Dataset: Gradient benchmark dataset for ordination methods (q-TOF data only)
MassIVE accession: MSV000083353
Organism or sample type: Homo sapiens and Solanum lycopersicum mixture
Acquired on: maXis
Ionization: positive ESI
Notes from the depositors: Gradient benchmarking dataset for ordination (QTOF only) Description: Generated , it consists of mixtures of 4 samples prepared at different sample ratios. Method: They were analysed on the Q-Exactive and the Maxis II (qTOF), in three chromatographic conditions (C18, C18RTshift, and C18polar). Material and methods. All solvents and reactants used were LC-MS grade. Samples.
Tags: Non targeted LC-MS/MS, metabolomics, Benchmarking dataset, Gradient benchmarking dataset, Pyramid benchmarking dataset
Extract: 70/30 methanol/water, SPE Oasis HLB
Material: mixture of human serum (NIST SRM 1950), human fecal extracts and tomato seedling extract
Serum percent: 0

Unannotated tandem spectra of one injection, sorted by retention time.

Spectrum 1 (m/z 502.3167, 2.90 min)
m/z (Th),height
382.348,100
383.350,28
345.141,10
384.351,3
202.113,3
149.099,2
299.088,2
180.095,2
378.175,2
404.192,2
191.086,2
252.095,2
151.036,2
203.119,2
211.149,2
119.084,2
165.087,2
210.132,2

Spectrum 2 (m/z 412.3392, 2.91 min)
m/z (Th),height
255.212,100
273.224,93
112.074,80
161.132,68
273.033,37
410.306,37
208.109,26
244.174,26
147.116,26
223.099,25
193.123,23
213.165,23
150.036,23
396.178,20
167.068,20
169.105,20

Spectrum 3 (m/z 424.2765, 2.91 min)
m/z (Th),height
300.185,100
285.158,28
301.189,26
299.171,12
225.142,9
241.169,5
149.129,4
228.159,4
271.149,4
302.196,4
227.152,4
279.081,3
255.155,3
202.117,3
243.066,3
286.176,3
133.097,3
263.079,3
279.125,3
146.097,3
208.116,3
242.173,3

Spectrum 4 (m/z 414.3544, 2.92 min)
m/z (Th),height
112.074,100
273.221,77
133.098,57
274.227,56
398.341,52
161.143,52
84.075,48
255.208,46
187.153,43
294.076,42
162.078,39
396.326,35
200.070,35
213.166,35
140.106,34
126.129,34
173.131,33
162.131,33
274.041,33
399.349,32
412.323,32
119.086,31

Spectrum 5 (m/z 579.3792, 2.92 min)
m/z (Th),height
423.251,100
422.246,83
424.261,66
436.175,45
299.176,25
547.326,24
300.185,21
561.254,14
437.177,14
316.119,14
394.211,13
425.268,12
548.333,12
304.118,11
454.186,10
408.228,8
549.341,7
298.172,6
420.227,6
364.242,6
455.199,5
395.219,5

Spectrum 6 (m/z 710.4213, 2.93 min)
m/z (Th),height
585.306,100
586.308,46
293.130,37
460.227,34
708.381,30
708.443,22
583.341,19
461.239,16
180.104,15
584.338,13
193.102,12
622.034,12
459.208,11
470.260,10
213.092,10
265.135,10
358.163,9
380.026,9
431.118,9
513.171,9
585.210,9
458.266,9

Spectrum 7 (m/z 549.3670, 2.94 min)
m/z (Th),height
424.260,100
301.191,87
426.275,80
299.175,45
425.263,29
427.279,23
302.195,19
300.181,18
166.086,4
428.281,3
180.102,3
136.113,3
257.166,3
423.253,3
303.196,2
126.091,2

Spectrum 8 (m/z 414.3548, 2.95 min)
m/z (Th),height
112.075,100
255.213,30
161.133,30
273.223,29
124.113,13
173.132,13
398.337,11
256.217,10
396.326,7
119.084,7
140.107,6
201.165,6
162.134,6
171.116,6
274.220,5
135.116,5
84.082,5
121.101,4
187.150,4
121.066,4

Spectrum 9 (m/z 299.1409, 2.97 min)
m/z (Th),height
107.048,100
133.064,86
145.065,41
105.069,13
245.097,10
263.105,9
121.063,8
248.082,8
159.081,8
131.048,6
146.067,6
220.085,5
155.062,5
233.105,5
108.050,5
134.067,5
149.059,4
227.089,4
131.086,4
246.099,4
231.086,4
106.075,4

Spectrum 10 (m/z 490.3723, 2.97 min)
m/z (Th),height
430.333,100
273.222,59
255.211,36
412.318,29
161.132,28
383.294,28
428.318,26
472.345,22
431.335,21
274.221,17
271.205,14
121.067,11
147.115,11
410.309,11
488.336,11
179.113,11
256.218,9
413.323,9
253.198,9
165.090,9
215.178,8
173.132,8

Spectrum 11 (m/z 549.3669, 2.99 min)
m/z (Th),height
300.183,100
299.176,55
301.187,22
425.267,22
424.260,13
426.271,6
302.190,2

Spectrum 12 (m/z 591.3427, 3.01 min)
m/z (Th),height
466.234,100
299.139,41
467.237,29
300.143,7
468.240,5
406.213,3
464.219,3

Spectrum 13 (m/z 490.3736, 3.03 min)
m/z (Th),height
430.333,100
273.222,68
412.321,37
383.295,32
431.335,28
255.211,27
161.132,27
472.342,17
274.225,13
413.322,11
384.299,9
161.096,8
121.064,7
165.090,7
178.123,6
147.116,5
473.345,5
159.117,4
256.215,4
156.102,4
401.307,4
179.108,4

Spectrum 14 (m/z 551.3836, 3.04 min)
m/z (Th),height
426.275,100
301.191,53
427.279,29
300.183,11
302.195,11
299.176,4
428.282,4
126.090,2

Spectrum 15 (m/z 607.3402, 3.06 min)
m/z (Th),height
464.219,100
465.226,79
315.051,64
589.302,33
448.257,29
299.140,27
301.153,26
480.128,26
466.230,25
180.101,24
348.206,22
573.339,22
392.194,18
406.210,17
421.235,17
316.053,14
293.186,14
590.304,14
168.099,12
405.207,11
481.131,11
323.174,10

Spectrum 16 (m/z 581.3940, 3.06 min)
m/z (Th),height
424.264,100
422.244,90
300.183,67
423.250,58
549.349,49
299.175,36
550.350,21
425.264,20
547.326,19
285.161,14
257.164,14
579.398,11
394.209,10
426.275,7
424.203,7
548.341,7
579.352,7
350.216,7
408.227,6
406.252,6
329.182,6
301.187,5

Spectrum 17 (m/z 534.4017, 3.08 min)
m/z (Th),height
474.359,100
299.238,37
456.349,29
475.362,28
427.321,26
317.247,20
516.368,15
281.228,11
457.352,9
428.326,7
300.239,7
255.212,7
178.122,6
165.092,6
161.131,6
121.065,6
161.097,6
318.249,5
517.372,5
147.117,4
476.365,4
438.337,3

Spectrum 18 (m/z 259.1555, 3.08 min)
m/z (Th),height
231.150,100
216.125,40
187.123,31
232.147,26
189.101,25
214.124,22
215.082,20
188.131,16
203.159,14
122.061,13
217.124,13
173.110,13
215.120,13
164.070,13
201.094,13
229.100,13
138.089,12
243.123,12
187.087,11
174.116,11
203.118,11
171.106,9

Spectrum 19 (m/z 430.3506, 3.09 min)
m/z (Th),height
273.222,100
161.132,47
383.296,40
414.342,25
274.223,25
121.064,24
384.301,21
161.096,18
147.115,17
255.215,16
413.302,15
256.216,14
196.136,13
163.111,12
147.076,9
269.186,9
140.107,9
215.180,9
271.202,8
162.128,8
178.125,8
119.083,8

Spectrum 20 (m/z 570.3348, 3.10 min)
m/z (Th),height
430.333,100
412.321,75
490.355,66
273.219,48
383.293,45
431.341,31
472.341,30
491.354,23
510.286,20
161.132,19
413.327,16
384.298,15
121.065,13
511.291,12
178.122,11
274.227,10
278.192,10
196.134,10
180.105,9
109.101,9
490.301,9
251.177,9

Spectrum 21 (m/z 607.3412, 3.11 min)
m/z (Th),height
315.050,100
464.217,71
465.225,62
589.305,35
299.138,31
466.228,19
301.155,19
406.214,19
168.101,18
316.055,17
421.235,15
392.197,12
180.100,11
348.211,11
590.302,10
300.141,10
405.207,9
148.075,8
571.293,8
346.193,8
447.214,8
333.184,8

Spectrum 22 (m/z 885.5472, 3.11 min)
m/z (Th),height
468.250,100
593.333,72
760.423,52
594.342,36
343.165,31
180.105,26
155.069,23
581.336,22
761.436,21
883.483,21
456.252,19
469.257,16
205.110,9
141.052,8
344.166,8
438.142,8
591.271,7
490.353,7
391.114,7
273.115,6
466.214,6
303.160,6

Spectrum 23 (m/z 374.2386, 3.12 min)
m/z (Th),height
250.146,100
235.124,56
249.138,50
221.107,46
220.101,15
251.153,15
236.125,13
252.151,6
247.932,5
180.100,5
222.113,5
135.046,5
156.077,5
279.977,5
267.939,4
239.179,4
261.073,4
186.963,4
136.112,4
247.076,4
84.080,4
229.918,4

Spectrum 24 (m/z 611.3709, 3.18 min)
m/z (Th),height
168.101,100
293.186,62
275.176,37
150.090,32
180.103,13
294.191,12
169.106,10
276.178,7
108.082,6
151.095,4
233.163,4
194.083,3
166.087,3
305.146,3
287.139,3
126.091,3
448.180,3
275.132,2

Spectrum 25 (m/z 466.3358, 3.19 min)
m/z (Th),height
337.253,100
412.284,85
319.243,70
227.143,65
209.132,49
199.148,46
213.165,41
158.080,34
338.255,30
227.179,28
211.147,28
413.288,26
159.118,25
185.133,24
147.119,21
171.116,18
243.174,16
295.241,16
157.100,15
241.193,15
131.087,15
229.158,14

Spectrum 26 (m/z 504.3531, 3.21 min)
m/z (Th),height
273.222,100
444.311,58
255.213,27
161.133,19
193.084,16
445.313,15
426.301,14
274.230,12
210.112,11
192.100,10
179.073,10
486.326,9
415.283,8
159.116,7
256.217,6
170.081,6
149.099,6
168.098,6
345.274,6
416.285,6
164.105,5
357.279,5

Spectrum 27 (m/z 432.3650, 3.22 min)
m/z (Th),height
414.337,100
415.340,28
412.321,21
430.331,14
112.075,13
273.224,11
413.324,10
161.133,10
271.209,8
255.210,8
162.127,5
256.214,4
416.345,3
396.322,3
253.197,3
394.307,3
140.108,2
274.229,2
159.118,2

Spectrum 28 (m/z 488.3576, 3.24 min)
m/z (Th),height
428.316,100
271.205,74
410.306,41
381.279,31
429.319,26
161.132,20
272.209,17
470.328,13
411.304,10
382.280,10
161.096,8
430.326,8
121.065,7
273.220,6
471.330,5
178.124,5
165.089,4
149.130,4
162.135,4
253.196,4
383.290,4
156.100,4

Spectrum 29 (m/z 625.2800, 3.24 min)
m/z (Th),height
622.029,100
623.032,33
325.108,19
540.007,14
351.087,10
307.098,6
477.989,6
558.018,5
293.082,4
326.113,4
541.011,4
393.972,4
475.993,3
455.988,3
413.978,3
462.192,3
352.089,2
201.055,2
331.955,2
415.973,2

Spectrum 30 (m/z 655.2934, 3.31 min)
m/z (Th),height
325.107,100
351.086,70
177.055,38
326.112,18
145.026,18
307.093,18
121.067,17
293.076,16
653.316,15
352.090,12
308.070,11
323.090,11
492.201,9
123.044,8
303.171,7
294.084,7
622.051,7
126.089,7
180.101,7
463.191,7
178.059,6
181.108,6

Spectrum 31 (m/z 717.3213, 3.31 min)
m/z (Th),height
580.264,100
715.348,77
180.104,73
581.261,45
582.288,44
403.215,42
86.098,42
173.083,39
227.151,35
155.071,34
287.106,34
216.100,34
168.105,33
639.312,33
202.085,31
449.230,31
285.160,29
593.255,29
225.135,29
337.145,28
428.310,28
567.254,27

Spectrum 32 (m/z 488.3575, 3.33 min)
m/z (Th),height
428.316,100
271.206,67
410.306,38
381.279,32
429.319,28
161.132,22
272.209,15
470.327,14
411.308,11
430.330,11
382.282,9
121.064,7
161.096,7
165.091,6
273.221,6
253.195,4
178.123,4
471.331,4
156.102,4
179.107,3
412.320,3
383.292,3

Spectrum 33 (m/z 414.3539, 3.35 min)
m/z (Th),height
253.195,100
271.206,94
396.326,83
157.101,36
147.116,30
397.328,30
159.117,23
175.113,22
254.199,20
145.101,18
121.100,16
171.116,14
412.326,13
114.090,13
147.044,12
272.210,12
173.133,11
109.100,11
211.149,11
126.125,10
107.085,10
124.110,10

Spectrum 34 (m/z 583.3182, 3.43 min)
m/z (Th),height
565.277,100
523.269,84
566.285,45
521.289,36
524.273,36
422.153,21
522.293,21
463.118,12
558.014,12
581.270,11
156.074,10
285.155,9
537.282,9
255.090,9
374.223,9
268.147,8
378.129,7
539.296,7
567.285,7
168.098,7
223.101,7
373.221,7

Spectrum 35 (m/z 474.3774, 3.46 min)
m/z (Th),height
414.338,100
273.222,94
415.342,28
255.212,27
161.133,27
385.312,27
274.225,20
396.326,16
149.096,16
456.350,12
163.112,12
397.323,7
386.315,7
131.085,7
147.116,6
256.216,5
162.131,4
457.351,4
121.100,4
140.107,4
357.283,3
107.084,3

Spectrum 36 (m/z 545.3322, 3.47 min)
m/z (Th),height
420.231,100
421.236,98
422.241,45
348.212,33
406.219,21
545.325,18
423.251,15
347.200,12
361.220,12
299.143,11
424.254,10
180.102,9
211.122,9
543.301,8
407.216,8
362.225,7
299.172,7
421.174,7
494.016,7
147.116,6
360.211,6
349.210,6

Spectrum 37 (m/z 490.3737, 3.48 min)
m/z (Th),height
430.332,100
273.222,45
255.211,32
412.321,31
431.335,29
383.295,28
472.342,16
274.225,9
413.324,9
161.132,8
384.298,8
256.214,6
165.090,6
161.096,5
178.122,5
121.064,5
473.346,5
147.116,5
432.338,4
401.306,3
159.117,3
164.107,3

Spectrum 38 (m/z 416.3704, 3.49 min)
m/z (Th),height
161.132,100
273.221,99
398.342,95
255.211,75
399.345,27
274.224,19
147.117,18
256.215,15
159.117,13
162.135,12
126.126,11
114.091,9
173.133,7
124.112,7
145.100,7
135.117,6
107.085,6
163.111,5
149.131,5
199.149,5
133.101,5
213.163,4

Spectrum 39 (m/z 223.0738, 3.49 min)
m/z (Th),height
209.014,100
207.033,98
191.000,75
169.032,30
208.033,23
191.999,22
210.014,19
196.975,15
171.015,11
151.027,11
211.015,10
167.055,8
163.972,7
192.995,7
192.052,6
77.040,6
164.985,6
218.959,5
170.035,5

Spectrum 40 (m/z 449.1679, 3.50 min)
m/z (Th),height
337.026,100
393.086,43
286.027,35
338.028,22
288.020,14
271.201,14
213.165,12
318.048,9
227.054,9
133.103,8
187.145,8
189.132,8
394.087,8
165.090,7
147.115,7
175.111,7
109.027,7
192.072,7
258.039,7
135.116,6
163.019,6
126.092,6

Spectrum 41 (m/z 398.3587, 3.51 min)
m/z (Th),height
98.096,100

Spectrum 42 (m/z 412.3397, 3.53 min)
m/z (Th),height
394.306,100
269.190,75
161.131,59
149.134,46
395.316,31
126.126,28
288.026,25
229.158,23
93.069,20
398.347,20
270.190,20
255.212,19
114.091,18
209.130,17
157.099,15
159.076,14
107.050,14
267.090,14
135.117,13
410.300,13
189.128,12
124.116,12

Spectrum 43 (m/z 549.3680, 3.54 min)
m/z (Th),height
424.259,100
300.183,91
299.176,48
425.265,38
257.163,31
301.186,17
285.159,16
547.361,16
423.246,9
245.160,8
426.258,6
406.246,5
258.173,5
286.165,5
285.120,4
302.181,4
511.334,4
364.238,4
227.152,4
422.249,4
180.103,4
394.222,3

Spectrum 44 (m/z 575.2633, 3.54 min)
m/z (Th),height
330.098,100
450.156,95
451.155,16
331.102,11
312.092,10
329.091,10
135.119,9
166.092,9
449.140,9
573.321,8
304.119,7
185.099,6
557.315,6
285.075,6
572.033,6
165.090,6
330.042,5
135.041,5
311.109,5
452.179,5
256.095,5
229.053,5

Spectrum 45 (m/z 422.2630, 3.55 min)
m/z (Th),height
130.065,100
168.101,36
180.102,34
131.068,9
286.025,6
108.079,4
169.107,4
293.187,4
181.103,4
138.092,2
295.147,2

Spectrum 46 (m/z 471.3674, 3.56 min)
m/z (Th),height
273.222,100
414.337,90
161.132,47
255.208,32
121.102,27
396.329,25
205.160,25
147.118,24
201.164,24
175.147,24
187.146,24
385.312,24
189.163,23
199.149,19
149.098,18
119.086,18
133.101,17
219.173,16
203.181,15
407.331,13
159.116,13
177.166,12

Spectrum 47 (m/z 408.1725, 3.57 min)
m/z (Th),height
263.082,100
281.092,28
309.087,20
264.084,17
206.085,5
282.091,4
310.089,4
235.086,3
291.076,3
234.081,2

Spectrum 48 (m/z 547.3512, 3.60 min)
m/z (Th),height
422.244,100
255.150,41
423.248,28
256.153,8
424.249,4
362.223,3
271.144,3

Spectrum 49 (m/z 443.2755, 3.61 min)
m/z (Th),height
137.068,100
161.136,63
287.142,55
156.081,49
135.118,45
213.165,43
332.198,41
270.115,38
167.072,37
159.095,36
185.133,35
105.069,33
188.083,33
137.098,33
149.096,32
272.140,31
288.125,30
157.101,30
147.119,29
441.258,29
108.040,28
157.056,28

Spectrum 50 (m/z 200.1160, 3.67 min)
m/z (Th),height
109.052,100
106.062,23
108.043,19
107.073,16
185.083,14
110.052,8
80.051,4
182.093,4
181.088,4
168.075,4
155.072,3
167.075,3
183.083,3
198.093,3
184.076,3
154.051,3
81.026,3
174.975,2
186.087,2
110.020,2

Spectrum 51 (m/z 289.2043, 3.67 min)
m/z (Th),height
228.127,100
258.173,100
243.150,92
213.104,75
257.165,40
199.087,40
229.132,26
259.145,26
214.108,21
242.141,21
231.148,20
244.153,20
227.118,20
259.172,20
260.150,11
274.171,11
230.140,10
215.155,10
200.132,9
241.131,8
245.122,8
260.176,8

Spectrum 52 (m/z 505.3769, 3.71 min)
m/z (Th),height
255.186,100
256.192,82
257.197,19
381.276,14
380.267,13
382.281,7
241.171,6
503.361,4
258.199,3
383.282,2
379.262,2

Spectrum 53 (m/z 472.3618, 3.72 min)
m/z (Th),height
271.206,100
412.320,99
161.132,40
413.324,38
383.292,23
272.208,20
149.097,18
394.308,13
454.333,12
395.311,11
384.298,10
163.112,10
162.136,8
159.119,8
253.197,7
273.216,5
455.337,5
161.107,4
205.160,4
175.111,4
147.117,4
189.161,4

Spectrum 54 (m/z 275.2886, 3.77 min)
m/z (Th),height
256.263,100
106.085,33
102.092,28
257.269,25
230.249,22
212.232,15
88.070,14
108.079,12
231.248,9
226.109,9
98.100,8
134.105,8
203.941,8
106.064,7
241.169,7

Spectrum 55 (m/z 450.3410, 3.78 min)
m/z (Th),height
414.301,100
201.165,72
321.258,58
339.270,56
215.181,50
213.164,40
161.132,36
177.128,36
175.148,31
158.081,26
147.114,26
133.101,26
211.149,25
415.305,25
189.161,22
191.141,22
239.180,21
135.117,19
145.102,18
163.150,17
149.131,17
159.118,17

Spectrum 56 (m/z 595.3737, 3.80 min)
m/z (Th),height
180.102,100
303.171,20
181.105,12
470.266,7
304.174,4
345.182,3
305.183,3
124.074,2

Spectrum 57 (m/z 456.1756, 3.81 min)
m/z (Th),height
263.082,100
281.093,27
309.086,21
264.084,17
206.084,5
291.077,4
282.095,3
135.115,3
207.089,3
399.331,3
185.129,3
235.094,3
410.139,2
133.100,2
123.114,2

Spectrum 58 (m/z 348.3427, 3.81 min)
m/z (Th),height
256.262,100
91.053,37
257.267,10
105.070,7
286.205,7
119.087,6
258.259,5
201.104,5
218.081,5
304.259,5
269.044,4

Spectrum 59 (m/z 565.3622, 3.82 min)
m/z (Th),height
291.172,100
180.099,61
245.164,35
150.092,24
122.096,24
273.162,22
292.169,21
293.187,19
440.256,15
275.177,14
247.178,11
563.379,10
309.183,10
421.237,10
563.334,9
563.263,8
565.362,8
261.163,8
274.161,7
246.158,7
297.156,6
409.175,6

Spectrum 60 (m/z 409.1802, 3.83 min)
m/z (Th),height
289.104,100
339.218,39
229.199,33
161.131,31
362.300,31
105.069,31
159.116,26
136.075,26
257.044,25
269.117,25
331.166,25
255.208,23
215.188,23
135.113,23
136.057,23
175.150,22
147.116,21
285.248,21
95.058,20
282.150,20
155.013,19
299.079,19
